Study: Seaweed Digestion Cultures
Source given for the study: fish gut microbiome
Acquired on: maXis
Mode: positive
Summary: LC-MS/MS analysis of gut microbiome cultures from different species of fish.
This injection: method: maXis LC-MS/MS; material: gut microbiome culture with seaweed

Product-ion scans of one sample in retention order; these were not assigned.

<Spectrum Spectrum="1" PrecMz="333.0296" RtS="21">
<peaks>
  <Peak moz="199.044" int="100"/>
  <Peak moz="145.034" int="82"/>
  <Peak moz="227.039" int="75"/>
  <Peak moz="181.034" int="71"/>
  <Peak moz="245.048" int="65"/>
  <Peak moz="217.057" int="59"/>
  <Peak moz="177.024" int="51"/>
  <Peak moz="171.050" int="49"/>
  <Peak moz="153.038" int="49"/>
  <Peak moz="209.029" int="44"/>
  <Peak moz="127.024" int="42"/>
  <Peak moz="139.023" int="42"/>
  <Peak moz="157.033" int="40"/>
  <Peak moz="215.015" int="39"/>
  <Peak moz="159.014" int="37"/>
  <Peak moz="201.025" int="35"/>
  <Peak moz="113.007" int="34"/>
  <Peak moz="131.017" int="34"/>
  <Peak moz="141.003" int="33"/>
  <Peak moz="189.060" int="31"/>
  <Peak moz="149.028" int="29"/>
  <Peak moz="219.035" int="26"/>
  <Peak moz="271.030" int="24"/>
  <Peak moz="185.027" int="24"/>
  <Peak moz="225.023" int="23"/>
  <Peak moz="167.018" int="23"/>
  <Peak moz="200.048" int="22"/>
  <Peak moz="195.035" int="22"/>
</peaks>
</Spectrum>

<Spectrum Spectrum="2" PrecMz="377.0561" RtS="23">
<peaks>
  <Peak moz="259.029" int="100"/>
  <Peak moz="241.018" int="60"/>
  <Peak moz="277.039" int="47"/>
  <Peak moz="159.014" int="22"/>
  <Peak moz="260.031" int="21"/>
  <Peak moz="177.024" int="20"/>
  <Peak moz="261.028" int="18"/>
  <Peak moz="213.023" int="16"/>
  <Peak moz="223.008" int="15"/>
  <Peak moz="231.034" int="15"/>
  <Peak moz="195.013" int="12"/>
  <Peak moz="242.021" int="10"/>
  <Peak moz="197.027" int="8"/>
  <Peak moz="243.018" int="8"/>
  <Peak moz="278.041" int="7"/>
  <Peak moz="215.037" int="7"/>
  <Peak moz="142.938" int="6"/>
  <Peak moz="131.018" int="6"/>
  <Peak moz="141.002" int="6"/>
  <Peak moz="214.022" int="5"/>
  <Peak moz="113.006" int="5"/>
  <Peak moz="149.029" int="5"/>
  <Peak moz="225.008" int="5"/>
  <Peak moz="178.025" int="5"/>
  <Peak moz="160.018" int="4"/>
  <Peak moz="279.036" int="4"/>
  <Peak moz="224.009" int="4"/>
  <Peak moz="233.049" int="4"/>
</peaks>
</Spectrum>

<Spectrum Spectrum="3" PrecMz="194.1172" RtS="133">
<peaks>
  <Peak moz="135.043" int="100"/>
  <Peak moz="107.049" int="60"/>
  <Peak moz="194.117" int="11"/>
  <Peak moz="108.052" int="8"/>
  <Peak moz="136.046" int="7"/>
  <Peak moz="137.057" int="6"/>
</peaks>
</Spectrum>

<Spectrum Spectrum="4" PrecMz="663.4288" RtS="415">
<peaks>
  <Peak moz="663.429" int="100"/>
  <Peak moz="256.819" int="6"/>
  <Peak moz="209.079" int="3"/>
  <Peak moz="237.112" int="3"/>
  <Peak moz="254.828" int="2"/>
  <Peak moz="82.944" int="2"/>
</peaks>
</Spectrum>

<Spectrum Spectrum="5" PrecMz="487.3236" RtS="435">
<peaks>
  <Peak moz="487.324" int="100"/>
  <Peak moz="80.948" int="10"/>
  <Peak moz="254.828" int="6"/>
  <Peak moz="135.001" int="4"/>
  <Peak moz="196.860" int="4"/>
  <Peak moz="312.142" int="3"/>
</peaks>
</Spectrum>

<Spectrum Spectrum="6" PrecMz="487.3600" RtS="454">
<peaks>
  <Peak moz="487.361" int="100"/>
  <Peak moz="375.172" int="22"/>
  <Peak moz="319.110" int="17"/>
  <Peak moz="263.046" int="9"/>
  <Peak moz="376.178" int="6"/>
  <Peak moz="320.114" int="4"/>
  <Peak moz="431.236" int="4"/>
  <Peak moz="80.949" int="3"/>
  <Peak moz="138.908" int="2"/>
  <Peak moz="181.080" int="2"/>
  <Peak moz="377.179" int="1"/>
  <Peak moz="264.051" int="1"/>
  <Peak moz="432.236" int="1"/>
  <Peak moz="196.867" int="1"/>
  <Peak moz="123.040" int="1"/>
  <Peak moz="223.092" int="1"/>
</peaks>
</Spectrum>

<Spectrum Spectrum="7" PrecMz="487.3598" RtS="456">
<peaks>
  <Peak moz="487.360" int="100"/>
  <Peak moz="375.171" int="26"/>
  <Peak moz="319.111" int="21"/>
  <Peak moz="263.046" int="11"/>
  <Peak moz="80.947" int="8"/>
  <Peak moz="376.172" int="7"/>
  <Peak moz="196.863" int="5"/>
  <Peak moz="320.110" int="5"/>
  <Peak moz="138.906" int="4"/>
  <Peak moz="431.229" int="4"/>
  <Peak moz="198.860" int="3"/>
  <Peak moz="254.825" int="3"/>
  <Peak moz="256.822" int="3"/>
  <Peak moz="221.111" int="3"/>
  <Peak moz="277.173" int="3"/>
  <Peak moz="377.179" int="3"/>
  <Peak moz="209.078" int="3"/>
  <Peak moz="485.324" int="3"/>
  <Peak moz="193.079" int="3"/>
  <Peak moz="82.947" int="2"/>
  <Peak moz="165.092" int="2"/>
</peaks>
</Spectrum>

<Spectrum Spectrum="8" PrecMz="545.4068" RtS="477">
<peaks>
  <Peak moz="545.401" int="100"/>
  <Peak moz="254.823" int="12"/>
  <Peak moz="256.822" int="8"/>
  <Peak moz="197.078" int="6"/>
  <Peak moz="138.905" int="6"/>
  <Peak moz="193.080" int="6"/>
  <Peak moz="198.861" int="6"/>
  <Peak moz="195.099" int="5"/>
  <Peak moz="249.111" int="5"/>
  <Peak moz="196.865" int="5"/>
  <Peak moz="80.947" int="5"/>
  <Peak moz="163.074" int="4"/>
  <Peak moz="137.057" int="4"/>
  <Peak moz="135.003" int="4"/>
  <Peak moz="491.278" int="4"/>
  <Peak moz="223.093" int="4"/>
</peaks>
</Spectrum>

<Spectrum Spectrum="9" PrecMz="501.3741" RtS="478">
<peaks>
  <Peak moz="501.377" int="100"/>
  <Peak moz="198.858" int="4"/>
  <Peak moz="258.817" int="4"/>
  <Peak moz="137.059" int="4"/>
  <Peak moz="211.098" int="3"/>
  <Peak moz="139.111" int="3"/>
  <Peak moz="83.064" int="3"/>
</peaks>
</Spectrum>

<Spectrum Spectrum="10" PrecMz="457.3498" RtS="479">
<peaks>
  <Peak moz="457.350" int="100"/>
  <Peak moz="123.041" int="7"/>
  <Peak moz="80.947" int="5"/>
  <Peak moz="455.226" int="4"/>
</peaks>
</Spectrum>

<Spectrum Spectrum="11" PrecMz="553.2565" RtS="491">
<peaks>
  <Peak moz="553.255" int="100"/>
  <Peak moz="123.041" int="15"/>
  <Peak moz="198.860" int="10"/>
  <Peak moz="253.102" int="9"/>
  <Peak moz="181.083" int="9"/>
  <Peak moz="211.098" int="7"/>
  <Peak moz="419.181" int="7"/>
  <Peak moz="295.148" int="7"/>
  <Peak moz="164.083" int="7"/>
  <Peak moz="258.818" int="6"/>
  <Peak moz="251.123" int="6"/>
  <Peak moz="256.816" int="6"/>
  <Peak moz="223.090" int="6"/>
  <Peak moz="309.136" int="6"/>
  <Peak moz="179.070" int="6"/>
  <Peak moz="209.079" int="5"/>
  <Peak moz="254.819" int="5"/>
</peaks>
</Spectrum>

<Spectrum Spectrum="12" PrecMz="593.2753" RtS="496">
<peaks>
  <Peak moz="593.274" int="100"/>
  <Peak moz="533.252" int="26"/>
  <Peak moz="193.081" int="13"/>
  <Peak moz="123.041" int="13"/>
  <Peak moz="80.947" int="7"/>
  <Peak moz="295.153" int="7"/>
  <Peak moz="279.124" int="7"/>
  <Peak moz="237.109" int="6"/>
  <Peak moz="163.074" int="6"/>
  <Peak moz="591.442" int="5"/>
  <Peak moz="235.093" int="5"/>
  <Peak moz="387.336" int="5"/>
</peaks>
</Spectrum>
